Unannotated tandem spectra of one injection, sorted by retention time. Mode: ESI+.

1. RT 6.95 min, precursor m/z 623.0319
picco 623.0321: 750
picco 558.0150: 357
picco 541.0066: 88
picco 540.0043: 1000
picco 481.4222: 66
picco 477.9854: 420
picco 475.9897: 252
picco 457.9795: 77
picco 455.9829: 223
picco 415.9662: 143
picco 413.9705: 157
picco 395.9597: 51
picco 393.9639: 260
picco 373.9566: 50
picco 353.9460: 52
picco 351.9514: 108
picco 333.9388: 48
picco 331.9438: 135
picco 329.9469: 46
picco 311.9371: 46
picco 289.9310: 83
picco 287.9356: 53

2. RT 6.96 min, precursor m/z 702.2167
picco 430.0831: 74
picco 429.0818: 187
picco 372.0940: 125
picco 371.0930: 229
picco 361.0193: 101
picco 360.0209: 188
picco 359.0190: 571
picco 357.0593: 232
picco 356.0598: 459
picco 355.0608: 1000
picco 341.0079: 187
picco 300.0489: 139
picco 299.0503: 675
picco 285.9966: 82
picco 284.9960: 429
picco 281.0379: 107
picco 266.9839: 96
picco 225.0278: 124
picco 224.0484: 76
picco 223.0456: 477
picco 167.0327: 147
picco 73.0114: 92

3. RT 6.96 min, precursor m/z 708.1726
picco 708.1721: 1000
picco 705.4708: 66
picco 537.4877: 122
picco 362.0244: 108
picco 361.0102: 104
picco 360.0221: 67
picco 358.0585: 136
picco 357.0593: 227
picco 356.0591: 180
picco 355.0623: 88
picco 301.0483: 102
picco 300.0518: 115
picco 299.0506: 147
picco 286.9910: 132
picco 282.0411: 74
picco 268.9955: 67
picco 266.9829: 81
picco 225.0400: 84
picco 223.0462: 86

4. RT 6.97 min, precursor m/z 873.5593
picco 873.5593: 1000
picco 660.3693: 15
picco 659.3651: 22
picco 645.3512: 16
picco 631.3267: 18
picco 617.3163: 36
picco 603.5276: 12
picco 603.2843: 11
picco 365.0988: 12

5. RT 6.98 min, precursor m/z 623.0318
picco 623.0318: 829
picco 558.0151: 340
picco 541.0056: 99
picco 540.0038: 1000
picco 481.4212: 58
picco 477.9856: 402
picco 475.9892: 244
picco 457.9782: 63
picco 455.9832: 210
picco 415.9656: 147
picco 413.9704: 170
picco 393.9640: 259
picco 373.9557: 55
picco 353.9474: 53
picco 351.9513: 75
picco 333.9410: 44
picco 331.9432: 132
picco 290.9159: 42
picco 289.9303: 70
picco 287.9346: 46
picco 269.9236: 53
picco 125.9645: 50

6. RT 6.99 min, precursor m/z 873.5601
picco 873.5597: 1000
picco 660.3721: 7
picco 659.3670: 31
picco 645.3429: 12
picco 631.3386: 12
picco 619.3198: 7
picco 618.3213: 24
picco 617.3131: 44
picco 511.4591: 7
picco 509.4525: 9
picco 313.2610: 8
picco 272.2273: 8

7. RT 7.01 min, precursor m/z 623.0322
picco 623.0314: 765
picco 558.0152: 324
picco 541.0074: 83
picco 540.0037: 1000
picco 478.9809: 45
picco 477.9845: 403
picco 475.9885: 223
picco 457.9780: 66
picco 455.9829: 218
picco 415.9662: 151
picco 413.9696: 164
picco 395.9588: 45
picco 393.9631: 250
picco 373.9562: 54
picco 353.9477: 48
picco 351.9506: 92
picco 331.9437: 121
picco 290.9145: 44
picco 289.9308: 72
picco 287.9346: 51
picco 269.9221: 49
picco 125.9643: 43

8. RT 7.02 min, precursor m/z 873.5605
picco 873.5609: 1000
picco 659.3685: 40
picco 617.3081: 85

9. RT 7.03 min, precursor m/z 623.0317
picco 623.0314: 798
picco 558.0148: 313
picco 541.0056: 78
picco 540.0040: 1000
picco 481.4213: 46
picco 477.9847: 397
picco 475.9890: 242
picco 457.9778: 75
picco 455.9820: 212
picco 415.9670: 151
picco 413.9703: 175
picco 395.9585: 48
picco 393.9636: 250
picco 353.9467: 51
picco 351.9506: 96
picco 333.9387: 49
picco 331.9437: 135
picco 291.9256: 47
picco 290.9145: 50
picco 289.9308: 83
picco 287.9339: 55
picco 269.9231: 52

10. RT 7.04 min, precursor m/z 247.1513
picco 189.0956: 49
picco 165.0903: 108
picco 154.0497: 46
picco 148.0623: 202
picco 125.0609: 66
picco 124.0598: 1000
picco 120.0531: 95
picco 107.0306: 74
picco 83.0274: 59

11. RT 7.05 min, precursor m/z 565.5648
picco 563.4188: 104
picco 328.3286: 40
picco 327.3271: 236
picco 311.3027: 164
picco 310.2993: 1000
picco 309.3141: 146
picco 300.2939: 40
picco 299.2965: 136
picco 293.1947: 47
picco 283.2706: 232
picco 282.2669: 909
picco 281.2818: 127

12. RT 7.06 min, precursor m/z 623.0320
picco 623.0317: 795
picco 558.0150: 332
picco 541.0078: 88
picco 540.0043: 1000
picco 478.9821: 45
picco 477.9851: 376
picco 475.9892: 229
picco 457.9787: 62
picco 455.9825: 201
picco 415.9656: 141
picco 413.9712: 139
picco 395.9599: 46
picco 393.9639: 249
picco 373.9583: 48
picco 353.9466: 46
picco 351.9509: 98
picco 331.9434: 117
picco 291.9265: 44
picco 290.9150: 44
picco 289.9307: 81
picco 287.9330: 48
picco 269.9237: 46

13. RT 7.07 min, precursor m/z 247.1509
picco 165.0898: 68
picco 154.0500: 84
picco 149.0691: 36
picco 148.0632: 263
picco 125.0616: 107
picco 124.0595: 1000
picco 120.0530: 58
picco 107.0319: 37
picco 98.0279: 38

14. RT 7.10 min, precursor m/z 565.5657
picco 563.4222: 33
picco 328.3304: 44
picco 327.3242: 174
picco 311.3022: 226
picco 310.2991: 1000
picco 309.3138: 170
picco 300.2978: 54
picco 299.2920: 187
picco 284.2729: 36
picco 283.2688: 209
picco 282.2657: 958
picco 281.2815: 163

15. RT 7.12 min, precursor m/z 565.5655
picco 565.5648: 39
picco 563.4264: 56
picco 328.3287: 49
picco 327.3256: 170
picco 311.3019: 205
picco 310.2986: 1000
picco 309.3149: 167
picco 300.2955: 43
picco 299.2936: 173
picco 283.2685: 224
picco 282.2657: 893
picco 281.2807: 134

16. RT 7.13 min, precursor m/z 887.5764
picco 887.5759: 1000
picco 659.3660: 9
picco 646.3439: 10
picco 645.3494: 48
picco 631.3243: 11
picco 618.3062: 8
picco 617.3102: 23
picco 525.4774: 6
picco 524.4803: 11
picco 405.1260: 12
picco 327.2767: 8
picco 299.2517: 14
picco 286.2344: 7

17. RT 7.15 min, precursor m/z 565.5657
picco 565.5662: 47
picco 563.4265: 37
picco 328.3291: 53
picco 327.3276: 197
picco 311.3029: 248
picco 310.2998: 916
picco 309.3131: 155
picco 300.2960: 42
picco 299.2949: 217
picco 283.2694: 241
picco 282.2661: 1000
picco 281.2836: 163

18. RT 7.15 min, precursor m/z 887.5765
picco 887.5746: 1000
picco 645.3504: 65
picco 631.3240: 24
picco 617.3044: 22
picco 405.1190: 11

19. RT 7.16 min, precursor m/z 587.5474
picco 587.5490: 1000
picco 586.0446: 49
picco 559.0230: 18
picco 558.0171: 141
picco 475.9853: 42
picco 455.9848: 22
picco 393.9627: 18
picco 320.2230: 17
picco 310.3033: 17
picco 195.1178: 17

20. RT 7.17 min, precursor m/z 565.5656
picco 565.5676: 41
picco 328.3275: 40
picco 327.3257: 158
picco 311.3032: 246
picco 310.2993: 994
picco 309.3155: 133
picco 300.2992: 39
picco 299.2933: 160
picco 284.2726: 37
picco 283.2697: 210
picco 282.2665: 1000
picco 281.2817: 150

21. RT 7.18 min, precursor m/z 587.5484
picco 587.5475: 1000
picco 586.0430: 35
picco 558.0154: 109
picco 531.2448: 28
picco 455.9837: 15
picco 413.9691: 17
picco 293.1940: 11
picco 291.1824: 25

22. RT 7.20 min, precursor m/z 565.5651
picco 565.5664: 33
picco 328.3276: 44
picco 327.3262: 172
picco 311.3030: 263
picco 310.2994: 1000
picco 309.3152: 166
picco 300.2973: 48
picco 299.2935: 164
picco 284.2755: 34
picco 283.2695: 205
picco 282.2661: 947
picco 281.2818: 128

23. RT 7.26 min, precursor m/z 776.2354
picco 430.0837: 73
picco 429.0820: 198
picco 373.0873: 86
picco 372.0937: 122
picco 371.0920: 266
picco 361.0193: 90
picco 360.0199: 126
picco 359.0194: 423
picco 357.0581: 203
picco 356.0608: 353
picco 355.0612: 1000
picco 341.0070: 121
picco 301.0488: 70
picco 300.0491: 150
picco 299.0494: 489
picco 297.0692: 88
picco 284.9973: 255
picco 281.0367: 125
picco 225.0257: 121
picco 224.0488: 77
picco 223.0464: 290
picco 167.0327: 97

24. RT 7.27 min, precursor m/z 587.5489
picco 587.5478: 1000
picco 586.0469: 29
picco 585.4301: 10
picco 584.2689: 10
picco 559.0122: 12
picco 558.0100: 73
picco 532.2435: 25
picco 531.2462: 31
picco 476.1884: 12
picco 475.9868: 22
picco 475.1767: 27
picco 420.1152: 10
picco 419.1122: 21
picco 393.9600: 10
picco 363.0482: 15
picco 310.2985: 15

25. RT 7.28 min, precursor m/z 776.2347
picco 603.5350: 97
picco 431.0850: 86
picco 430.0855: 87
picco 429.0804: 194
picco 372.0952: 126
picco 371.0923: 259
picco 361.0181: 110
picco 360.0230: 165
picco 359.0196: 467
picco 357.0602: 229
picco 356.0611: 417
picco 355.0605: 1000
picco 341.0085: 122
picco 300.0519: 137
picco 299.0488: 585
picco 297.0692: 89
picco 284.9973: 247
picco 281.0371: 134
picco 225.0281: 138
picco 223.0472: 309
picco 167.0324: 116
picco 149.0204: 111

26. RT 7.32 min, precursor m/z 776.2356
picco 603.5330: 181
picco 430.0830: 92
picco 429.0821: 208
picco 372.0943: 85
picco 371.0931: 244
picco 361.0162: 104
picco 360.0204: 148
picco 359.0203: 360
picco 357.0575: 208
picco 356.0615: 411
picco 355.0599: 1000
picco 341.0080: 126
picco 300.0523: 128
picco 299.0504: 490
picco 297.0688: 110
picco 284.9977: 202
picco 281.0380: 140
picco 225.0274: 87
picco 223.0461: 344
picco 194.9839: 151
picco 167.0336: 83
picco 149.0204: 93

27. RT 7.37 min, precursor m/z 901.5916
picco 901.5887: 1000
picco 659.3604: 38
picco 646.3593: 18
picco 645.3539: 41
picco 538.4808: 22
picco 300.2487: 21
picco 194.9805: 20

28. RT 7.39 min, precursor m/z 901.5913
picco 901.5915: 1000
picco 660.3649: 16
picco 659.3576: 37
picco 645.3456: 89

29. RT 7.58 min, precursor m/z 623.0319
picco 623.0311: 804
picco 558.0151: 355
picco 541.0075: 90
picco 540.0035: 1000
picco 477.9855: 426
picco 475.9897: 250
picco 457.9792: 74
picco 455.9815: 212
picco 415.9664: 164
picco 413.9702: 181
picco 395.9598: 47
picco 393.9635: 272
picco 373.9556: 48
picco 353.9474: 48
picco 351.9500: 98
picco 331.9430: 146
picco 329.9469: 49
picco 309.9398: 47
picco 290.9154: 54
picco 289.9305: 75
picco 287.9347: 45
picco 269.9234: 50

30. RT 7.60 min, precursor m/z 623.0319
picco 623.0319: 804
picco 558.0157: 336
picco 541.0068: 96
picco 540.0041: 1000
picco 477.9849: 404
picco 475.9904: 224
picco 457.9806: 53
picco 455.9823: 201
picco 415.9670: 120
picco 413.9695: 148
picco 395.9592: 44
picco 393.9633: 231
picco 373.9575: 39
picco 353.9446: 44
picco 351.9519: 87
picco 331.9433: 127
picco 329.9468: 41
picco 291.9265: 45
picco 290.9156: 59
picco 289.9303: 91
picco 287.9355: 61
picco 269.9223: 39

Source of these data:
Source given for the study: Skin microbe isolates
Instrument: impact HD
This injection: setting: human skin isolate; medium: TSB; material: culture extract of skin isolate; extract: SPE HLB, 100% MeOH elution
Dataset: Human Skin Microbiome Isolates
MassIVE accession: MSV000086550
